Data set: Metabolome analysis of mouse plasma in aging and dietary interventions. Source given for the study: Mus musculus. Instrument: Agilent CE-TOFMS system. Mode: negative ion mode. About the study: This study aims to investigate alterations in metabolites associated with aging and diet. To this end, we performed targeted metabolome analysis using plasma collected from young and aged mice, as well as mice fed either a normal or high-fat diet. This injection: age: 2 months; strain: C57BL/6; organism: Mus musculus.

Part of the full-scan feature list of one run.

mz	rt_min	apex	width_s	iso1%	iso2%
118.615	22.41	1.9e3	5	-	-
118.830	22.41	1.7e3	6	-	-
194.988	22.42	1.8e3	28	-	-
94.991	22.42	1.4e3	12	-	-
58.704	22.43	4.4e3	7	-	-
152.059	22.43	1.3e3	11	-	-
124.040	22.45	1.6e3	10	-	-
61.925	22.45	1.5e3	4	-	-
144.990	22.46	1.6e3	13	-	-
89.024	22.47	1.4e3	5	-	-
60.129	22.49	8.9e3	5	-	-
120.791	22.49	3.0e3	6	-	-
59.931	22.50	8.2e3	9	-	-
60.627	22.50	3.5e3	6	-	-
121.822	22.50	1.5e3	5	-	-
60.845	22.51	2.7e3	6	-	-
60.446	22.52	4.4e3	9	-	-
118.034	22.52	2.0e3	7	-	-
61.957	22.52	1.4e3	9	-	-
120.173	22.53	7.7e3	5	-	-
60.749	22.53	3.1e3	5	-	-
121.323	22.54	2.1e3	6	-	-
60.166	22.55	7.2e3	20	-	-
60.184	22.55	6.8e3	13	-	-
58.829	22.55	4.1e3	6	-	-
120.689	22.55	3.4e3	12	-	-
119.930	22.56	7.3e3	7	-	-
60.491	22.56	4.1e3	7	-	-
62.024	22.56	2.4e3	5	-	-
61.418	22.56	1.9e3	7	-	-
77.022	22.57	1.4e3	10	-	-
121.393	22.59	2.1e3	5	-	-
118.831	22.60	1.6e3	6	-	-
119.853	22.61	8.5e3	9	-	-
60.374	22.61	5.1e3	5	-	-
118.147	22.61	2.0e3	9	-	-
121.733	22.61	1.6e3	6	-	-
92.251	22.62	3.2e3	5	-	-
118.160	22.62	2.0e3	5	-	-
123.993	22.62	1.9e3	14	-	-
89.024	22.62	1.3e3	5	-	-
120.670	22.63	3.3e3	4	-	-
61.409	22.64	1.9e3	5	-	-
92.162	22.65	7.2e3	3	-	-
77.997	22.65	3.2e3	102	-	-
62.031	22.65	2.4e3	6	-	-
134.043	22.66	2.7e3	27	-	-
118.603	22.67	1.9e3	5	-	-
73.030	22.67	1.4e3	105	-	-
58.802	22.70	4.4e3	5	-	-
60.523	22.70	4.0e3	5	-	-
61.682	22.70	1.9e3	7	-	-
75.982	22.70	1.6e3	5	-	-
60.148	22.72	7.3e3	11	-	-
92.402	22.72	2.2e3	5	-	-
61.381	22.72	2.0e3	8	-	-
61.477	22.72	2.0e3	7	-	-
118.881	22.72	1.6e3	4	-	-
60.184	22.73	6.8e3	3	-	-
120.173	22.74	8.0e3	7	-	-
120.249	22.74	6.0e3	6	-	-
121.381	22.74	2.1e3	9	-	-
121.245	22.75	2.3e3	3	-	-
120.281	22.76	5.5e3	7	-	-
58.669	22.76	4.1e3	5	-	-
61.354	22.76	2.1e3	7	-	-
58.910	22.77	4.0e3	3	-	-
60.849	22.77	2.9e3	6	-	-
118.565	22.77	1.9e3	6	-	-
58.892	22.79	4.3e3	15	-	-
60.953	22.79	2.5e3	7	-	-
194.983	22.79	1.7e3	6	-	-
62.121	22.79	1.4e3	7	-	-
62.031	22.80	2.4e3	5	-	-
60.446	22.81	4.6e3	3	-	-
58.713	22.81	4.2e3	3	-	-
61.582	22.81	1.8e3	4	-	-
60.473	22.82	4.4e3	11	-	-
58.865	22.83	4.2e3	5	-	-
61.728	22.83	1.7e3	6	-	-
60.400	22.84	4.8e3	7	-	-
106.021	22.84	1.8e3	26	-	-
120.830	22.85	2.8e3	5	-	-
121.707	22.85	1.6e3	6	-	-
118.971	22.86	1.8e3	11	-	-
59.954	22.87	7.7e3	7	-	-
62.028	22.87	2.4e3	7	-	-
120.172	22.89	7.9e3	13	-	-
92.224	22.90	3.5e3	6	-	-
61.449	22.90	2.0e3	5	-	-
106.025	22.90	1.7e3	12	-	-
58.633	22.91	4.0e3	7	-	-
118.211	22.93	2.1e3	5	-	-
121.618	22.93	1.9e3	5	-	-
60.497	22.94	4.3e3	6	-	-
62.071	22.94	1.4e3	5	-	-
120.370	22.95	5.1e3	7	-	-
121.278	22.96	2.2e3	5	-	-
121.752	22.96	1.5e3	6	-	-
92.526	22.96	1.5e3	7	-	-
124.034	22.96	1.4e3	6	-	-
60.808	22.98	3.0e3	8	-	-
61.399	22.99	2.0e3	7	-	-
61.646	22.99	1.7e3	7	-	-
118.970	23.00	1.8e3	10	-	-
58.651	23.01	4.0e3	5	-	-
120.281	23.03	5.6e3	6	-	-
60.184	23.05	7.0e3	45	-	-
62.089	23.05	1.4e3	7	-	-
121.611	23.06	1.7e3	6	-	-
194.988	23.08	1.6e3	10	-	-
120.983	23.09	2.5e3	3	-	-
118.768	23.09	1.8e3	9	-	-
118.856	23.10	1.7e3	5	-	-
60.505	23.11	4.1e3	19	-	-
60.573	23.11	3.9e3	3	-	-
92.218	23.11	3.7e3	7	-	-
92.234	23.12	3.6e3	5	-	-
60.826	23.12	2.9e3	5	-	-
682.024	23.12	2.0e3	68	-	-
61.792	23.12	1.5e3	5	-	-
121.143	23.13	2.9e3	15	-	-
106.021	23.13	1.6e3	23	-	-
118.198	23.14	2.1e3	7	-	-
61.554	23.14	1.7e3	6	-	-
61.573	23.14	1.7e3	5	-	-
118.330	23.15	2.1e3	5	-	-
62.032	23.16	2.5e3	4	-	-
91.037	23.16	2.3e3	8	-	-
77.023	23.16	1.6e3	9	-	-
152.059	23.16	1.5e3	87	-	-
118.527	23.18	1.9e3	6	-	-
61.491	23.18	1.9e3	4	-	-
118.261	23.19	2.2e3	10	-	-
123.993	23.19	2.1e3	34	-	-
121.855	23.19	1.5e3	5	-	-
62.094	23.19	1.3e3	3	-	-
92.130	23.20	7.9e3	5	-	-
60.202	23.20	6.6e3	8	-	-
120.549	23.21	3.8e3	7	-	-
61.090	23.21	3.2e3	4	-	-
120.951	23.21	2.7e3	9	-	-
120.715	23.22	3.2e3	6	-	-
121.765	23.22	1.6e3	9	-	-
60.564	23.23	3.6e3	6	-	-
60.917	23.23	2.5e3	5	-	-
60.230	23.25	6.5e3	5	-	-
96.969	23.25	1.6e3	5	-	-
124.039	23.25	1.5e3	20	-	-
120.740	23.26	3.1e3	5	-	-
118.185	23.26	2.3e3	5	-	-
75.983	23.26	1.8e3	11	-	-
121.149	23.29	3.0e3	7	-	-
134.044	23.29	2.6e3	62	-	-
92.336	23.29	2.6e3	16	-	-
61.281	23.29	2.4e3	3	-	-
121.573	23.29	1.7e3	7	-	-
118.793	23.29	1.7e3	4	-	-
144.990	23.29	1.6e3	6	-	-
92.224	23.31	3.2e3	5	-	-
61.600	23.31	1.7e3	8	-	-
120.990	23.32	2.4e3	5	-	-
92.436	23.33	2.1e3	3	-	-
194.984	23.34	1.7e3	9	-	-
58.869	23.36	4.2e3	5	-	-
58.838	23.38	4.2e3	9	-	-
121.881	23.38	1.4e3	7	-	-
121.277	23.39	2.2e3	9	-	-
123.993	23.39	1.9e3	3	-	-
120.173	23.41	7.7e3	5	-	-
77.999	23.41	2.9e3	5	-	-
92.190	23.42	3.7e3	8	-	-
120.958	23.42	2.5e3	6	-	-
121.329	23.42	2.2e3	7	-	-
144.995	23.42	1.5e3	77	-	-
58.550	23.43	3.0e3	8	-	-
61.125	23.44	2.7e3	5	-	-
121.380	23.44	2.1e3	3	-	-
682.028	23.44	1.8e3	13	-	-
61.710	23.44	1.6e3	5	-	-
77.022	23.44	1.5e3	20	-	-
62.117	23.44	1.4e3	5	-	-
141.014	23.44	1.3e3	3	-	-
92.218	23.45	3.5e3	9	-	-
61.090	23.46	3.3e3	27	-	-
62.027	23.48	2.5e3	5	-	-
118.882	23.48	1.7e3	5	-	-
106.025	23.48	1.7e3	9	-	-
92.130	23.50	7.9e3	6	-	-
682.020	23.51	1.8e3	4	-	-
58.856	23.52	4.4e3	7	-	-
61.245	23.52	2.2e3	5	-	-
118.730	23.52	1.8e3	6	-	-
118.970	23.52	1.8e3	12	-	-
60.908	23.53	2.5e3	3	-	-
121.304	23.53	2.1e3	6	-	-
120.306	23.54	5.4e3	7	-	-
60.455	23.54	4.5e3	3	-	-
61.281	23.54	2.1e3	7	-	-
118.755	23.54	1.7e3	5	-	-
194.983	23.54	1.5e3	4	-	-
60.509	23.55	4.2e3	6	-	-
118.780	23.55	1.9e3	5	-	-
92.570	23.55	1.5e3	6	-	-
60.713	23.57	3.2e3	5	-	-
61.126	23.57	2.6e3	6	-	-
106.021	23.57	1.6e3	5	-	-
60.129	23.58	8.8e3	5	-	-
121.355	23.58	2.1e3	8	-	-
92.425	23.58	2.0e3	7	-	-
61.600	23.58	1.7e3	3	-	-
60.881	23.59	2.8e3	9	-	-
60.166	23.60	7.2e3	23	-	-
124.039	23.60	1.6e3	23	-	-
60.242	23.61	6.3e3	5	-	-
120.274	23.61	5.6e3	5	-	-
61.901	23.61	1.4e3	7	-	-
92.638	23.62	1.4e3	7	-	-
123.993	23.63	1.9e3	11	-	-
92.130	23.64	7.8e3	5	-	-
58.573	23.64	3.3e3	3	-	-
120.210	23.65	7.2e3	6	-	-
96.973	23.67	1.7e3	174	-	-
59.859	23.68	9.0e3	5	-	-
120.574	23.68	4.0e3	6	-	-
61.226	23.68	2.3e3	5	-	-
121.476	23.68	1.8e3	5	-	-
120.172	23.70	7.4e3	8	-	-
121.201	23.70	2.4e3	11	-	-
121.265	23.70	2.2e3	3	-	-
121.310	23.70	2.1e3	7	-	-
118.520	23.70	2.0e3	6	-	-
682.025	23.70	1.8e3	13	-	-
61.326	23.71	2.0e3	7	-	-
60.410	23.72	4.7e3	6	-	-
92.218	23.73	3.8e3	8	-	-
120.727	23.73	3.2e3	6	-	-
118.457	23.73	2.0e3	5	-	-
61.819	23.74	1.5e3	6	-	-
120.676	23.75	3.5e3	3	-	-
60.890	23.75	2.7e3	7	-	-
119.987	23.77	6.6e3	7	-	-
61.244	23.77	2.1e3	7	-	-
61.349	23.77	2.0e3	7	-	-
121.727	23.77	1.7e3	7	-	-
62.085	23.77	1.4e3	5	-	-
89.027	23.79	1.4e3	31	-	-
682.028	23.80	1.8e3	5	-	-
61.618	23.81	1.8e3	6	-	-
61.641	23.82	1.7e3	7	-	-
121.804	23.82	1.5e3	8	-	-
59.945	23.87	7.6e3	4	-	-
60.166	23.87	7.1e3	7	-	-
120.561	23.87	3.7e3	8	-	-
122.052	23.88	2.4e3	7	-	-
121.592	23.88	1.6e3	5	-	-
120.281	23.89	6.0e3	3	-	-
61.545	23.89	1.8e3	5	-	-
121.765	23.89	1.4e3	6	-	-
61.431	23.90	1.8e3	5	-	-
62.066	23.91	1.5e3	7	-	-
61.345	23.92	2.1e3	8	-	-
124.034	23.93	1.7e3	13	-	-
118.908	23.94	1.7e3	4	-	-
696.030	23.94	1.4e3	111	-	-
682.023	23.95	1.9e3	23	-	-
123.994	23.95	1.7e3	12	-	-
106.025	23.95	1.6e3	5	-	-
144.995	23.95	1.5e3	57	-	-
92.638	23.97	1.3e3	5	-	-
118.483	23.98	2.0e3	7	-	-
118.603	23.98	1.9e3	7	-	-
121.535	23.98	1.9e3	3	-	-
60.374	23.99	5.1e3	5	-	-
120.172	24.00	7.7e3	11	-	-
60.184	24.00	7.0e3	20	-	-
118.508	24.00	2.1e3	6	-	-
92.313	24.02	2.7e3	15	-	-
118.046	24.02	2.0e3	7	-	-
120.958	24.03	2.6e3	3	-	-
61.591	24.03	1.7e3	7	-	-
122.047	24.04	2.7e3	7	-	-
61.847	24.04	1.5e3	5	-	-
152.063	24.04	1.4e3	3	-	-
294.981	24.04	1.4e3	144	-	-
61.158	24.06	2.8e3	7	-	-
61.263	24.06	2.2e3	4	-	-
61.865	24.06	1.4e3	5	-	-
60.206	24.07	6.4e3	5	-	-
58.767	24.07	4.7e3	8	-	-
77.025	24.08	2.2e3	4	-	-
120.823	24.09	2.8e3	3	-	-
118.280	24.09	2.2e3	7	-	-
118.425	24.10	2.0e3	7	-	-
58.883	24.12	4.3e3	9	-	-
92.190	24.12	4.1e3	5	-	-
60.749	24.12	3.3e3	7	-	-
61.600	24.12	1.7e3	5	-	-
92.570	24.12	1.5e3	5	-	-
58.793	24.14	4.4e3	7	-	-
60.817	24.14	2.9e3	3	-	-
106.021	24.14	1.6e3	7	-	-
62.024	24.16	2.3e3	5	-	-
120.637	24.17	3.6e3	5	-	-
61.801	24.18	1.5e3	5	-	-
60.428	24.19	4.6e3	5	-	-
61.591	24.22	1.8e3	5	-	-
60.690	24.23	3.6e3	17	-	-
89.024	24.23	1.4e3	17	-	-
58.802	24.24	4.5e3	8	-	-
92.257	24.24	3.2e3	7	-	-
134.043	24.24	2.5e3	24	-	-
61.627	24.24	1.7e3	9	-	-
123.990	24.24	1.6e3	23	-	-
60.355	24.26	5.2e3	8	-	-
118.261	24.26	2.1e3	5	-	-
61.508	24.26	1.7e3	6	-	-
180.080	24.27	2.1e3	21	-	-
60.184	24.28	6.9e3	7	-	-
118.287	24.29	2.1e3	5	-	-
61.819	24.29	1.5e3	4	-	-
124.039	24.30	1.5e3	9	-	-
62.089	24.30	1.4e3	7	-	-
194.984	24.31	1.6e3	13	-	-
666.015	24.31	1.5e3	4	-	-
92.364	24.32	2.5e3	5	-	-
121.464	24.32	1.9e3	4	-	-
124.034	24.32	1.7e3	20	-	-
77.023	24.32	1.6e3	27	-	-
121.804	24.32	1.4e3	5	-	-
59.959	24.33	7.5e3	6	-	-
121.573	24.33	1.8e3	6	-	-
121.547	24.33	1.7e3	7	-	-
61.527	24.34	1.8e3	7	-	-
118.691	24.34	1.7e3	6	-	-
361.074	24.37	1.6e3	33	-	-
58.616	24.38	3.7e3	3	-	-
121.381	24.38	2.0e3	5	-	-
58.665	24.39	4.2e3	4	-	-
118.641	24.39	1.9e3	10	-	-
121.978	24.39	1.4e3	7	-	-
58.829	24.40	4.2e3	4	-	-
58.503	24.40	2.3e3	5	-	-
61.317	24.40	2.1e3	5	-	-
58.972	24.41	4.4e3	7	-	-
58.749	24.42	4.4e3	8	-	-
60.166	24.43	7.3e3	55	-	-
121.176	24.43	2.5e3	9	-	-
75.980	24.43	2.1e3	91	-	-
92.425	24.43	2.0e3	7	-	-
118.046	24.43	1.9e3	6	-	-
106.021	24.43	1.8e3	43	-	-
61.851	24.43	1.4e3	5	-	-
120.383	24.44	5.0e3	14	-	-
58.802	24.44	4.2e3	4	-	-
121.932	24.44	1.5e3	7	-	-
60.500	24.47	4.0e3	5	-	-
120.677	24.47	3.5e3	10	-	-
121.624	24.47	1.7e3	5	-	-
121.830	24.47	1.4e3	7	-	-
60.184	24.49	6.7e3	11	-	-
118.223	24.50	2.2e3	5	-	-
62.025	24.51	2.5e3	7	-	-
61.308	24.51	2.1e3	5	-	-
121.393	24.51	1.9e3	9	-	-
61.874	24.51	1.4e3	5	-	-
94.015	24.52	3.7e3	15	-	-
134.047	24.52	2.3e3	5	-	-
118.413	24.52	2.1e3	9	-	-
61.399	24.52	1.9e3	5	-	-
122.047	24.53	2.7e3	8	-	-
61.163	24.53	2.6e3	8	-	-
61.336	24.53	2.1e3	6	-	-
123.994	24.53	1.7e3	7	-	-
62.098	24.53	1.3e3	5	-	-
118.236	24.56	2.2e3	5	-	-
121.701	24.56	1.6e3	8	-	-
178.068	24.56	1.4e3	4	-	-
120.447	24.57	4.5e3	7	-	-
94.018	24.58	3.7e3	8	-	-
180.080	24.58	2.0e3	25	-	-
92.447	24.59	1.9e3	3	-	-
92.143	24.60	8.2e3	4	-	-
120.907	24.60	2.7e3	9	-	-
118.185	24.60	2.1e3	6	-	-
121.470	24.61	1.8e3	4	-	-
60.148	24.62	7.5e3	5	-	-
118.501	24.62	2.1e3	4	-	-
121.611	24.62	1.9e3	5	-	-
121.727	24.62	1.6e3	5	-	-
118.717	24.63	1.9e3	5	-	-
61.204	24.65	2.3e3	3	-	-
194.988	24.65	1.8e3	67	-	-
59.914	24.66	8.0e3	7	-	-
134.043	24.66	2.2e3	13	-	-
61.090	24.67	3.3e3	13	-	-
61.783	24.67	1.6e3	5	-	-
58.682	24.68	4.3e3	7	-	-
60.573	24.68	3.7e3	5	-	-
89.024	24.68	1.4e3	17	-	-
